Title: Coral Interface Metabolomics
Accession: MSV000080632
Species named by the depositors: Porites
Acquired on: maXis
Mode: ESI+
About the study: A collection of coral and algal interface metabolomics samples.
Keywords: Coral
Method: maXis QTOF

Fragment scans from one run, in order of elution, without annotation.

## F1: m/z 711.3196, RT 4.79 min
50.9980 = 0.05 | 103.0406 = 0.08 | 104.1108 = 0.06 | 109.0979 = 0.06 |
125.1302 = 0.06 | 131.0860 = 0.12 | 145.1062 = 0.10 | 147.1221 = 0.05 |
159.1187 = 0.11 | 231.1339 = 0.06 | 239.1781 = 0.05 | 255.1800 = 0.06 |
257.1823 = 0.06 | 270.1436 = 0.07 | 273.1808 = 0.05 | 301.0830 = 0.05 |
323.1517 = 0.05 | 329.0820 = 0.06 | 333.1622 = 0.06 | 335.1899 = 0.06 |
337.1106 = 0.07 | 350.2413 = 0.06 | 352.9910 = 0.05 | 361.1996 = 0.13 |
386.1101 = 0.05 | 392.2158 = 0.05 | 408.9447 = 0.05 | 454.1935 = 0.05 |
483.2571 = 0.06 | 485.0854 = 0.06 | 523.2271 = 0.06 | 549.2722 = 0.14 |
573.2491 = 0.05 | 613.7529 = 0.06 | 653.3405 = 0.05 | 711.3188 = 1.00

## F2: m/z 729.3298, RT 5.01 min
97.0682 = 0.13 | 104.1048 = 0.09 | 145.0632 = 0.09 | 161.1210 = 0.11 |
163.0596 = 0.08 | 201.0297 = 0.09 | 227.0880 = 0.09 | 253.0228 = 0.10 |
287.0734 = 0.09 | 315.1159 = 0.10 | 319.2260 = 0.10 | 347.0892 = 0.21 |
357.1139 = 0.09 | 359.1918 = 0.10 | 363.0892 = 0.25 | 375.2104 = 0.11 |
375.2932 = 0.10 | 377.2305 = 1.00 | 378.2317 = 0.25 | 389.1378 = 0.20 |
415.1833 = 0.20 | 437.1253 = 0.12 | 493.1516 = 0.65 | 493.2324 = 0.12 |
494.1577 = 0.18 | 539.2030 = 0.13 | 550.2755 = 0.15 | 551.2072 = 0.22 |
552.1955 = 0.10 | 567.2687 = 0.12 | 636.0342 = 0.10 | 676.9744 = 0.09 |
711.3157 = 0.23 | 725.3243 = 0.09 | 727.2973 = 0.12 | 729.3297 = 0.13

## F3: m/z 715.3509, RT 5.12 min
80.8879 = 0.09 | 105.1071 = 0.08 | 121.0985 = 0.08 | 133.1005 = 0.08 |
135.0824 = 0.08 | 148.9435 = 0.08 | 149.0939 = 0.08 | 163.0876 = 0.09 |
200.1026 = 0.08 | 207.1199 = 0.08 | 221.1179 = 0.08 | 225.0667 = 0.07 |
248.1110 = 0.09 | 249.1579 = 0.08 | 259.2071 = 0.13 | 260.2130 = 0.07 |
297.1057 = 0.07 | 321.0507 = 0.09 | 331.1808 = 0.07 | 331.9228 = 0.09 |
333.2387 = 0.08 | 343.0642 = 0.09 | 357.1844 = 0.10 | 359.2183 = 0.12 |
360.9157 = 0.08 | 383.1165 = 0.09 | 403.2399 = 0.08 | 404.9391 = 0.08 |
407.0659 = 0.09 | 421.1956 = 0.09 | 445.2696 = 0.09 | 472.1958 = 0.09 |
491.1025 = 0.08 | 497.3202 = 0.09 | 554.9038 = 0.08 | 715.3514 = 1.00

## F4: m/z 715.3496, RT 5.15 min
136.0731 = 0.13 | 136.0893 = 0.13 | 162.1395 = 0.13 | 181.1303 = 0.12 |
183.1236 = 0.11 | 237.1811 = 0.11 | 271.0201 = 0.11 | 282.1140 = 0.13 |
288.7703 = 0.11 | 295.1183 = 0.12 | 306.0741 = 0.11 | 310.7590 = 0.11 |
329.2626 = 0.11 | 331.1626 = 0.11 | 337.1004 = 0.20 | 348.2233 = 0.13 |
352.2709 = 0.12 | 353.2603 = 0.12 | 357.1529 = 0.12 | 364.2163 = 0.11 |
369.1838 = 0.11 | 389.2274 = 0.19 | 398.7983 = 0.12 | 403.2368 = 0.11 |
413.2213 = 0.11 | 434.1735 = 0.13 | 441.2268 = 0.15 | 446.7935 = 0.13 |
491.0848 = 0.12 | 519.2384 = 0.12 | 521.1653 = 0.11 | 539.2393 = 0.11 |
542.9995 = 0.12 | 553.2988 = 0.11 | 598.7618 = 0.11 | 715.3504 = 1.00

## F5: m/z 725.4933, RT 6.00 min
104.1038 = 0.05 | 109.0709 = 0.05 | 159.1112 = 0.07 | 227.0570 = 0.05 |
320.0930 = 0.06 | 337.0959 = 0.05 | 339.2048 = 0.05 | 340.1907 = 0.05 |
343.2185 = 0.08 | 345.2003 = 0.07 | 346.2856 = 0.05 | 357.1981 = 0.08 |
359.2181 = 1.00 | 360.2225 = 0.22 | 361.2332 = 0.05 | 366.2103 = 0.06 |
368.0767 = 0.05 | 373.1856 = 0.05 | 379.1383 = 0.06 | 381.2041 = 0.05 |
383.2281 = 0.08 | 384.2258 = 0.06 | 385.2097 = 0.05 | 387.2105 = 0.07 |
389.2317 = 0.53 | 389.2670 = 0.56 | 390.2633 = 0.22 | 391.2437 = 0.05 |
391.2733 = 0.05 | 392.2444 = 0.13 | 393.1836 = 0.05 | 404.2509 = 0.07 |
405.2065 = 0.11 | 406.2678 = 0.05 | 413.2234 = 0.05 | 427.2095 = 0.05

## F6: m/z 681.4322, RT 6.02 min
130.0927 = 0.03 | 131.0307 = 0.03 | 144.0855 = 0.03 | 151.0614 = 0.03 |
160.1258 = 0.03 | 173.0989 = 0.03 | 175.1477 = 0.03 | 179.0388 = 0.03 |
179.0771 = 0.03 | 183.0884 = 0.03 | 183.1175 = 0.06 | 213.0636 = 0.03 |
213.0897 = 0.03 | 215.0529 = 0.03 | 219.1740 = 0.03 | 243.0890 = 0.03 |
263.1776 = 0.03 | 292.0288 = 0.03 | 309.8448 = 0.03 | 317.6650 = 0.03 |
319.1903 = 0.03 | 337.0945 = 0.03 | 339.9927 = 0.03 | 343.1868 = 0.33 |
344.1892 = 0.15 | 345.2032 = 0.56 | 346.2040 = 0.11 | 349.2661 = 0.03 |
357.1713 = 0.03 | 358.1939 = 0.03 | 359.2195 = 1.00 | 360.2212 = 0.29 |
361.2301 = 0.06 | 381.2856 = 0.03 | 383.2180 = 0.07 | 384.2169 = 0.03

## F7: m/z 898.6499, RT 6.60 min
104.1090 = 0.20 | 121.0615 = 0.03 | 125.1215 = 0.03 | 133.0846 = 0.03 |
178.1253 = 0.03 | 195.0011 = 0.03 | 271.9834 = 0.02 | 292.2978 = 0.03 |
341.0131 = 0.02 | 349.1108 = 0.02 | 353.8251 = 0.03 | 357.2434 = 0.02 |
422.2574 = 0.02 | 445.2197 = 0.02 | 445.2686 = 0.21 | 445.3171 = 0.02 |
446.2662 = 0.03 | 464.3147 = 0.04 | 465.3026 = 0.02 | 474.2893 = 0.02 |
482.3552 = 0.02 | 483.3658 = 0.02 | 497.2631 = 0.02 | 501.4208 = 0.03 |
503.2302 = 0.03 | 504.2469 = 0.03 | 504.2870 = 0.02 | 504.3412 = 1.00 |
504.6817 = 0.02 | 505.3436 = 0.24 | 505.4518 = 0.02 | 506.3496 = 0.05 |
507.3471 = 0.03 | 516.3437 = 0.03 | 517.3201 = 0.02 | 519.2072 = 0.02

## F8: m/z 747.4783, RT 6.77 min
80.9468 = 0.05 | 86.0928 = 0.05 | 147.0762 = 0.05 | 171.0961 = 0.05 |
179.0679 = 0.05 | 215.1461 = 0.05 | 230.0863 = 0.05 | 327.8532 = 0.05 |
333.2164 = 0.04 | 344.3793 = 0.04 | 353.1589 = 0.05 | 358.7018 = 0.05 |
361.1569 = 0.05 | 361.1871 = 0.04 | 366.1835 = 0.04 | 373.2341 = 0.67 |
373.3160 = 0.09 | 374.2395 = 0.12 | 375.2448 = 0.07 | 387.1691 = 0.05 |
394.6996 = 0.05 | 396.2175 = 0.05 | 397.0212 = 0.05 | 397.2344 = 1.00 |
397.3124 = 0.05 | 398.2376 = 0.29 | 398.2976 = 0.08 | 399.2418 = 0.06 |
401.2348 = 0.05 | 409.2057 = 0.05 | 411.2390 = 0.05 | 413.2665 = 0.13 |
414.2921 = 0.06 | 429.2304 = 0.04 | 435.2523 = 0.10 | 455.1087 = 0.06

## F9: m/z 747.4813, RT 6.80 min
100.8669 = 0.04 | 133.0890 = 0.04 | 187.0257 = 0.05 | 190.1651 = 0.05 |
193.1233 = 0.05 | 203.1028 = 0.05 | 219.0974 = 0.04 | 219.2300 = 0.06 |
259.1173 = 0.04 | 313.0583 = 0.05 | 321.2108 = 0.04 | 333.7467 = 0.04 |
336.1879 = 0.04 | 344.7154 = 0.04 | 365.8948 = 0.04 | 372.9798 = 0.06 |
373.2332 = 0.62 | 373.3125 = 0.06 | 374.2371 = 0.26 | 375.2045 = 0.04 |
375.2550 = 0.04 | 377.1631 = 0.06 | 387.2751 = 0.04 | 389.2139 = 0.07 |
397.2340 = 1.00 | 397.3029 = 0.04 | 398.2370 = 0.32 | 398.2921 = 0.04 |
399.2423 = 0.08 | 401.2272 = 0.04 | 403.2485 = 0.04 | 413.2654 = 0.09 |
415.3654 = 0.06 | 421.1749 = 0.04 | 537.3258 = 0.04 | 648.1683 = 0.04

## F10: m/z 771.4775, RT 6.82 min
70.9915 = 0.10 | 133.1028 = 0.11 | 179.0496 = 0.10 | 186.9986 = 0.10 |
191.0434 = 0.11 | 201.0654 = 0.10 | 229.1468 = 0.10 | 249.0826 = 0.13 |
252.0782 = 0.11 | 299.2441 = 0.11 | 309.2190 = 0.10 | 322.1236 = 0.09 |
329.2048 = 0.10 | 349.9949 = 0.10 | 373.2372 = 0.14 | 374.2373 = 0.15 |
385.2125 = 0.09 | 397.2348 = 1.00 | 398.2339 = 0.66 | 399.2428 = 0.24 |
401.2353 = 0.09 | 410.2404 = 0.09 | 414.2586 = 0.11 | 419.2705 = 0.10 |
419.3012 = 0.11 | 423.2514 = 0.15 | 430.9858 = 0.13 | 435.2419 = 0.15 |
436.2594 = 0.17 | 437.3105 = 0.13 | 452.2133 = 0.13 | 494.8539 = 0.10 |
547.1391 = 0.11 | 590.2941 = 0.10 | 684.1463 = 0.09 | 769.3810 = 0.11

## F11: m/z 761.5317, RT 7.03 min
104.1130 = 0.11 | 110.0740 = 0.08 | 149.1304 = 0.08 | 150.9835 = 0.08 |
239.0986 = 0.11 | 243.9146 = 0.08 | 278.1616 = 0.09 | 303.1531 = 0.07 |
307.9343 = 0.07 | 337.0929 = 0.10 | 346.2456 = 0.07 | 354.2476 = 0.16 |
361.3202 = 0.09 | 365.1998 = 0.09 | 369.2419 = 0.14 | 371.1658 = 0.12 |
371.2552 = 0.73 | 371.3083 = 0.11 | 372.2589 = 0.42 | 373.2364 = 0.08 |
374.2414 = 0.18 | 393.2415 = 0.08 | 410.0918 = 0.14 | 411.2543 = 0.11 |
413.2681 = 1.00 | 414.2687 = 0.38 | 414.3336 = 0.09 | 415.2848 = 0.19 |
417.2915 = 0.10 | 431.2504 = 0.08 | 447.3011 = 0.07 | 452.3110 = 0.09 |
466.3348 = 0.10 | 490.3190 = 0.08 | 511.3017 = 0.10 | 664.4651 = 0.09

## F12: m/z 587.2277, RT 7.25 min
133.1051 = 0.16 | 155.0083 = 0.14 | 159.1138 = 0.16 | 182.1000 = 0.13 |
226.0310 = 0.12 | 227.0303 = 0.13 | 230.0414 = 0.11 | 232.0706 = 0.14 |
233.0996 = 0.14 | 331.2531 = 0.12 | 356.2105 = 0.13 | 381.2403 = 0.26 |
382.2523 = 0.14 | 434.7494 = 0.14 | 443.2207 = 0.12 | 455.2875 = 0.13 |
457.2322 = 0.16 | 469.1080 = 0.14 | 481.2000 = 0.14 | 482.2224 = 0.20 |
483.2175 = 0.28 | 484.1756 = 0.15 | 485.2406 = 0.12 | 487.1981 = 0.12 |
497.1871 = 0.12 | 497.2935 = 0.16 | 498.4822 = 0.13 | 500.2250 = 0.16 |
527.2012 = 0.22 | 529.2206 = 0.14 | 537.1796 = 0.12 | 543.2411 = 0.35 |
549.6762 = 0.13 | 567.3063 = 0.11 | 568.3162 = 0.12 | 587.2268 = 1.00

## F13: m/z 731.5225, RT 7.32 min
104.1110 = 0.03 | 311.1626 = 0.02 | 357.2404 = 0.61 | 358.2442 = 0.14 |
359.2446 = 0.03 | 379.2624 = 0.08 | 380.2634 = 0.03 | 397.2721 = 1.00 |
397.3303 = 0.03 | 398.2745 = 0.26 | 399.2762 = 0.06 | 401.2642 = 0.04

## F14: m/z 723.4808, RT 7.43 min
163.0720 = 0.08 | 164.0816 = 0.58 | 165.0803 = 0.08 | 178.0934 = 0.06 |
181.0816 = 0.13 | 189.1203 = 0.08 | 193.0835 = 0.35 | 194.0886 = 0.09 |
196.0711 = 0.06 | 205.0860 = 0.09 | 215.1402 = 0.44 | 216.1442 = 0.14 |
227.0574 = 0.05 | 233.1507 = 0.11 | 234.1510 = 0.06 | 245.1160 = 0.16 |
246.1144 = 0.05 | 251.1261 = 0.06 | 255.1745 = 0.06 | 266.2991 = 0.05 |
296.1233 = 0.05 | 322.0917 = 0.05 | 355.0674 = 0.06 | 355.2238 = 0.18 |
356.2348 = 0.11 | 356.2933 = 0.06 | 371.2531 = 0.30 | 372.2583 = 0.13 |
373.1477 = 0.07 | 373.2331 = 1.00 | 374.2361 = 0.24 | 375.2411 = 0.10 |
383.2567 = 0.06 | 391.2419 = 0.10 | 532.3859 = 0.06 | 566.3696 = 0.05

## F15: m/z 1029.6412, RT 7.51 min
137.1025 = 0.03 | 143.0854 = 0.03 | 162.9914 = 0.03 | 170.0193 = 0.04 |
192.1118 = 0.03 | 194.0088 = 0.03 | 198.0863 = 0.04 | 209.1247 = 0.03 |
215.1380 = 0.04 | 254.0551 = 0.03 | 280.1014 = 0.03 | 301.8051 = 0.03 |
331.3079 = 0.03 | 360.3085 = 0.05 | 376.1995 = 0.03 | 381.2748 = 0.03 |
394.8051 = 0.04 | 395.2567 = 0.06 | 397.2269 = 0.07 | 397.2773 = 0.06 |
398.1839 = 0.03 | 398.2830 = 0.03 | 398.8902 = 0.06 | 399.2469 = 0.07 |
399.2880 = 1.00 | 400.2891 = 0.31 | 401.2881 = 0.05 | 419.0531 = 0.03 |
483.1534 = 0.03 | 532.3653 = 0.03 | 535.2048 = 0.03 | 548.3264 = 0.03 |
653.3394 = 0.12 | 654.3281 = 0.03 | 697.1345 = 0.03 | 808.1355 = 0.03

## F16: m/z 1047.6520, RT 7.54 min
138.9848 = 0.02 | 200.8542 = 0.02 | 251.1545 = 0.02 | 399.2862 = 0.38 |
399.3520 = 0.03 | 400.2896 = 0.12 | 401.2892 = 0.03 | 415.2814 = 0.05 |
416.2913 = 0.03 | 417.2963 = 1.00 | 418.3013 = 0.29 | 418.3692 = 0.03 |
419.2683 = 0.02 | 419.3098 = 0.04 | 420.3012 = 0.03 | 421.3345 = 0.02 |
595.2455 = 0.02 | 653.3362 = 0.05

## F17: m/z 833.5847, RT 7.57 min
104.1110 = 0.09 | 164.0819 = 0.07 | 165.9178 = 0.08 | 167.0489 = 0.07 |
184.0746 = 0.13 | 201.0629 = 0.09 | 275.0540 = 0.08 | 297.2328 = 0.08 |
331.9883 = 0.07 | 334.2450 = 0.07 | 372.3037 = 0.09 | 377.3048 = 0.12 |
399.3000 = 0.09 | 400.3007 = 0.07 | 417.2920 = 0.14 | 419.2931 = 0.08 |
421.2694 = 0.67 | 422.2704 = 0.11 | 423.2700 = 0.09 | 424.7488 = 0.07 |
427.2805 = 0.40 | 433.2567 = 0.08 | 439.2800 = 1.00 | 440.0437 = 0.07 |
440.2825 = 0.37 | 441.1898 = 0.07 | 442.2969 = 0.08 | 443.2883 = 0.07 |
457.2650 = 0.07 | 462.8523 = 0.09 | 469.2636 = 0.07 | 497.2299 = 0.09 |
503.8051 = 0.07 | 573.3550 = 0.07 | 634.2116 = 0.07 | 802.4772 = 0.09

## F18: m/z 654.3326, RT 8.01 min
152.9613 = 0.07 | 156.9949 = 0.06 | 170.0271 = 0.10 | 177.0897 = 0.07 |
195.1068 = 0.08 | 196.8656 = 0.07 | 209.8671 = 0.07 | 211.0466 = 0.08 |
265.1201 = 0.07 | 337.0237 = 0.10 | 337.1026 = 0.19 | 338.1149 = 0.18 |
342.0641 = 0.07 | 378.3000 = 0.08 | 393.0896 = 0.12 | 398.3268 = 0.07 |
408.9338 = 0.07 | 419.8227 = 0.07 | 447.6815 = 0.08 | 459.0713 = 0.08 |
469.1288 = 0.12 | 511.3248 = 0.07 | 513.0928 = 0.08 | 525.1841 = 0.20 |
526.1832 = 0.10 | 530.2133 = 0.07 | 581.2415 = 1.00 | 582.2414 = 0.25 |
583.2402 = 0.14 | 586.8762 = 0.08 | 612.4109 = 0.09 | 635.6046 = 0.08 |
637.3120 = 0.37 | 637.4050 = 0.08 | 638.3113 = 0.43 | 639.3055 = 0.11

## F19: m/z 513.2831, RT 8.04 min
86.0988 = 0.08 | 99.0468 = 0.10 | 104.1064 = 0.18 | 124.9440 = 0.07 |
124.9973 = 0.08 | 135.0828 = 0.09 | 140.0676 = 0.09 | 149.1356 = 0.07 |
153.0672 = 0.07 | 184.0830 = 0.07 | 196.8658 = 0.07 | 197.0276 = 0.07 |
197.0471 = 0.10 | 197.1336 = 0.08 | 198.1341 = 0.08 | 199.1006 = 0.08 |
229.0121 = 0.11 | 257.1891 = 0.11 | 273.2574 = 0.07 | 286.8624 = 0.08 |
303.1538 = 0.11 | 314.1895 = 0.07 | 323.2673 = 0.07 | 337.0498 = 0.08 |
337.1039 = 0.08 | 366.1090 = 0.13 | 381.2367 = 0.07 | 411.2448 = 0.07 |
428.2801 = 0.07 | 468.2788 = 0.07 | 476.3054 = 0.06 | 479.2687 = 0.09 |
495.2715 = 0.10 | 511.2623 = 0.09 | 511.3028 = 0.08 | 513.2852 = 1.00

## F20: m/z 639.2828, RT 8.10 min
82.9463 = 0.18 | 91.0523 = 0.22 | 121.1044 = 0.19 | 142.1431 = 0.17 |
184.0741 = 0.17 | 190.0149 = 0.14 | 213.0672 = 0.16 | 235.0979 = 0.15 |
243.1735 = 0.17 | 249.1607 = 0.15 | 251.1233 = 0.16 | 254.8226 = 0.16 |
262.2543 = 0.14 | 281.1606 = 0.16 | 283.1674 = 0.14 | 312.2473 = 0.14 |
411.2878 = 0.46 | 473.2731 = 0.15 | 488.2049 = 0.16 | 493.2552 = 0.33 |
494.2584 = 0.15 | 500.4829 = 0.24 | 518.4853 = 0.20 | 518.5740 = 0.15 |
519.2325 = 0.15 | 538.2402 = 0.22 | 542.0933 = 0.17 | 547.2335 = 0.15 |
548.2446 = 0.20 | 551.2617 = 0.27 | 552.2740 = 1.00 | 553.2778 = 0.33 |
562.2576 = 0.15 | 580.2625 = 0.21 | 608.2507 = 0.14 | 639.2842 = 0.60

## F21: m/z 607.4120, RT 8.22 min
140.1028 = 0.04 | 173.9741 = 0.03 | 197.0807 = 0.03 | 212.0991 = 0.03 |
223.0958 = 0.03 | 231.9210 = 0.03 | 280.2579 = 0.03 | 290.2728 = 0.03 |
301.2150 = 0.03 | 302.0885 = 0.03 | 309.1883 = 0.03 | 316.2115 = 0.03 |
317.0994 = 0.03 | 325.3326 = 0.03 | 333.2075 = 0.03 | 336.2034 = 0.03 |
357.1499 = 0.03 | 374.3243 = 0.03 | 383.1718 = 0.03 | 395.1356 = 0.03 |
401.2044 = 0.04 | 446.3829 = 0.03 | 452.4892 = 0.03 | 454.1314 = 0.03 |
464.6635 = 0.03 | 475.2731 = 0.03 | 489.2913 = 0.03 | 515.3401 = 0.05 |
516.3498 = 0.06 | 516.4349 = 0.03 | 540.4777 = 0.05 | 550.2602 = 0.03 |
589.2094 = 0.03 | 589.3922 = 0.05 | 590.4211 = 0.05 | 607.4127 = 1.00

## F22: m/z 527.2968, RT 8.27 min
119.0836 = 0.07 | 133.1029 = 0.05 | 137.0215 = 0.06 | 139.0176 = 0.07 |
149.1377 = 0.05 | 171.0964 = 0.05 | 195.0510 = 0.06 | 212.1190 = 0.07 |
225.1116 = 0.06 | 283.1267 = 0.07 | 310.1638 = 0.07 | 324.1714 = 0.05 |
328.2716 = 0.05 | 337.1074 = 0.05 | 341.3026 = 0.10 | 352.9654 = 0.05 |
376.2299 = 0.05 | 377.2331 = 0.07 | 377.2717 = 0.06 | 383.2786 = 0.05 |
395.2535 = 0.05 | 413.1851 = 0.06 | 413.2821 = 0.06 | 414.2607 = 0.05 |
425.2785 = 0.06 | 429.2505 = 0.05 | 444.2930 = 0.07 | 466.3311 = 0.06 |
481.2759 = 0.05 | 489.2807 = 0.07 | 493.3248 = 0.05 | 509.2833 = 0.14 |
511.3061 = 0.07 | 524.3607 = 0.06 | 525.2858 = 0.05 | 527.2965 = 1.00

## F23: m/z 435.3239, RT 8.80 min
124.9417 = 1.00 | 147.0166 = 0.49 | 152.0138 = 0.49 | 152.1462 = 0.29 |
186.0760 = 0.41 | 197.1280 = 0.53 | 202.1328 = 0.43 | 205.0799 = 0.59 |
219.8787 = 0.49 | 221.1273 = 0.33 | 229.1444 = 0.87 | 255.9949 = 0.56 |
270.3112 = 0.54 | 277.0195 = 0.36 | 292.3051 = 0.42 | 293.0396 = 0.62 |
294.1432 = 0.51 | 299.2243 = 0.35 | 331.1562 = 0.48 | 343.2933 = 0.35 |
392.2643 = 0.55 | 397.1614 = 0.35 | 413.1819 = 0.53 | 416.2098 = 0.57 |
431.1067 = 0.51 | 433.1066 = 0.45 | 433.2556 = 0.29

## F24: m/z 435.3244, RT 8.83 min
89.0676 = 0.56 | 104.0097 = 0.83 | 119.0859 = 1.00 | 122.1115 = 0.62 |
128.9550 = 0.68 | 135.1196 = 0.69 | 147.0140 = 0.68 | 171.0004 = 0.45 |
182.9921 = 0.54 | 183.1158 = 0.48 | 186.2277 = 0.67 | 197.1278 = 0.67 |
214.2584 = 0.62 | 216.1831 = 0.49 | 217.1047 = 0.51 | 236.8939 = 0.62 |
239.1510 = 0.57 | 245.0866 = 0.29 | 245.1862 = 0.60 | 251.0351 = 0.42 |
255.0605 = 0.52 | 289.1391 = 0.60 | 293.1347 = 0.43 | 297.1267 = 0.46 |
303.1569 = 0.50 | 332.2566 = 0.43 | 339.3012 = 0.45 | 341.3071 = 0.48 |
366.2075 = 0.61 | 381.2867 = 0.35 | 404.1721 = 0.27 | 415.2530 = 0.56 |
432.2751 = 0.58 | 433.2676 = 0.51

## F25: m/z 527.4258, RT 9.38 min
80.9452 = 0.10 | 83.0947 = 0.11 | 123.0776 = 0.10 | 130.1519 = 0.08 |
145.0945 = 0.08 | 147.0092 = 0.07 | 161.1314 = 0.07 | 166.0920 = 0.09 |
176.0620 = 0.07 | 184.8900 = 0.08 | 193.0822 = 0.08 | 216.9231 = 0.08 |
233.0817 = 0.08 | 246.1145 = 0.09 | 249.1645 = 0.07 | 263.8429 = 0.07 |
281.1003 = 0.07 | 289.1187 = 0.07 | 293.2070 = 0.16 | 295.1699 = 0.09 |
297.1027 = 0.10 | 329.1620 = 0.08 | 342.3250 = 0.08 | 347.2081 = 0.07 |
350.2707 = 0.07 | 353.2271 = 0.08 | 366.1389 = 0.07 | 367.1209 = 0.07 |
413.3268 = 0.08 | 435.7038 = 0.08 | 455.7039 = 0.09 | 471.3329 = 0.07 |
481.5161 = 0.07 | 489.2195 = 0.09 | 524.5950 = 0.07 | 527.4260 = 1.00

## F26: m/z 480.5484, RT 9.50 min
99.1178 = 0.07 | 104.1069 = 0.07 | 107.0831 = 0.05 | 145.0968 = 0.07 |
152.0528 = 0.05 | 155.0703 = 0.06 | 163.1030 = 0.08 | 171.1147 = 0.06 |
184.8818 = 0.06 | 197.1304 = 0.06 | 223.0911 = 0.05 | 226.7580 = 0.06 |
231.1222 = 0.06 | 235.1285 = 0.06 | 242.1142 = 0.05 | 242.8416 = 0.05 |
249.1613 = 0.06 | 269.1876 = 0.06 | 272.3309 = 0.08 | 273.0728 = 0.05 |
285.1104 = 0.06 | 287.0874 = 0.07 | 292.9268 = 0.05 | 308.9677 = 0.06 |
337.1027 = 0.07 | 338.1046 = 0.05 | 343.1896 = 0.05 | 358.1870 = 0.05 |
359.2977 = 0.06 | 365.0896 = 0.05 | 423.2382 = 0.09 | 443.3132 = 0.05 |
444.3057 = 0.08 | 460.1830 = 0.06 | 477.0118 = 0.05 | 480.5526 = 1.00

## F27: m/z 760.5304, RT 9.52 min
80.9434 = 0.10 | 115.0851 = 0.14 | 130.0997 = 0.08 | 173.0993 = 0.08 |
201.1728 = 0.09 | 205.0991 = 0.08 | 212.1539 = 0.07 | 231.0557 = 0.08 |
262.9717 = 0.10 | 263.1555 = 0.08 | 281.0602 = 0.09 | 292.1279 = 0.08 |
294.9376 = 0.08 | 297.1471 = 0.09 | 301.0525 = 0.08 | 329.2196 = 0.11 |
337.0970 = 0.10 | 343.1123 = 0.08 | 354.3300 = 0.08 | 359.2111 = 0.09 |
360.3762 = 0.09 | 371.2955 = 0.08 | 381.2242 = 0.08 | 382.3312 = 0.08 |
403.2212 = 0.09 | 423.1115 = 0.08 | 430.6933 = 0.09 | 450.3093 = 0.08 |
461.2071 = 0.09 | 467.2031 = 0.08 | 561.2438 = 0.09 | 561.3625 = 0.09 |
592.3104 = 0.08 | 623.4344 = 0.09 | 711.4937 = 0.08 | 760.5331 = 1.00

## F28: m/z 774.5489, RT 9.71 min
129.1334 = 0.07 | 141.0549 = 0.05 | 177.0816 = 0.05 | 181.0878 = 0.05 |
221.1330 = 0.05 | 243.0958 = 0.05 | 256.9911 = 0.05 | 268.1158 = 0.06 |
274.7114 = 0.05 | 281.8440 = 0.05 | 291.1165 = 0.05 | 309.2123 = 0.05 |
309.9330 = 0.05 | 311.1801 = 0.05 | 349.2076 = 0.06 | 357.6946 = 0.06 |
358.7970 = 0.06 | 359.0531 = 0.05 | 363.2122 = 0.05 | 365.2018 = 0.08 |
369.7919 = 0.05 | 377.0674 = 0.05 | 378.2998 = 0.05 | 393.2409 = 0.07 |
407.1387 = 0.05 | 419.0042 = 0.06 | 447.2944 = 0.05 | 447.8285 = 0.05 |
455.2431 = 0.05 | 461.2799 = 0.05 | 490.6628 = 0.07 | 511.8955 = 0.06 |
577.4130 = 0.05 | 594.4927 = 0.05 | 755.0803 = 0.05 | 774.5496 = 1.00

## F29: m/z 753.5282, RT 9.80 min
95.0888 = 0.12 | 99.1160 = 0.11 | 162.0513 = 0.12 | 198.8581 = 0.14 |
221.1126 = 0.43 | 221.1508 = 0.11 | 240.0280 = 0.11 | 245.0182 = 0.11 |
265.1136 = 0.11 | 281.8408 = 0.13 | 286.9968 = 0.11 | 287.1511 = 0.11 |
316.9011 = 0.11 | 326.9048 = 0.11 | 329.1576 = 0.14 | 334.8270 = 0.11 |
334.9689 = 0.12 | 342.7667 = 0.10 | 358.8423 = 0.11 | 359.8522 = 0.11 |
363.2139 = 1.00 | 366.1125 = 0.11 | 373.0635 = 0.11 | 403.2455 = 0.11 |
407.0667 = 0.12 | 412.3134 = 0.10 | 417.2961 = 0.29 | 417.8456 = 0.11 |
418.3002 = 0.22 | 427.0629 = 0.11 | 447.3618 = 0.12 | 479.1638 = 0.11 |
506.7456 = 0.12 | 556.3902 = 0.11 | 574.9607 = 0.11 | 750.5483 = 0.11

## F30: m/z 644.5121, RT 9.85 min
70.9513 = 0.17 | 132.9883 = 0.13 | 164.9206 = 0.15 | 174.0184 = 0.13 |
183.1022 = 0.15 | 184.9818 = 0.16 | 211.0925 = 0.15 | 253.1084 = 0.17 |
281.1367 = 0.16 | 295.0399 = 0.15 | 296.1165 = 0.12 | 298.0386 = 0.20 |
304.1715 = 0.15 | 311.2956 = 0.26 | 313.2135 = 0.13 | 314.7810 = 0.14 |
315.9671 = 0.12 | 327.1345 = 0.13 | 338.1118 = 0.14 | 339.1361 = 0.14 |
344.7675 = 0.15 | 364.9794 = 0.19 | 412.4783 = 0.15 | 423.1850 = 0.15 |
435.0109 = 0.15 | 449.3817 = 0.19 | 479.2198 = 0.17 | 504.3582 = 0.17 |
530.5330 = 0.13 | 536.4236 = 0.20 | 540.9867 = 0.13 | 555.3392 = 0.15 |
605.0191 = 0.16 | 642.4075 = 0.14 | 642.5046 = 0.14 | 644.5215 = 1.00
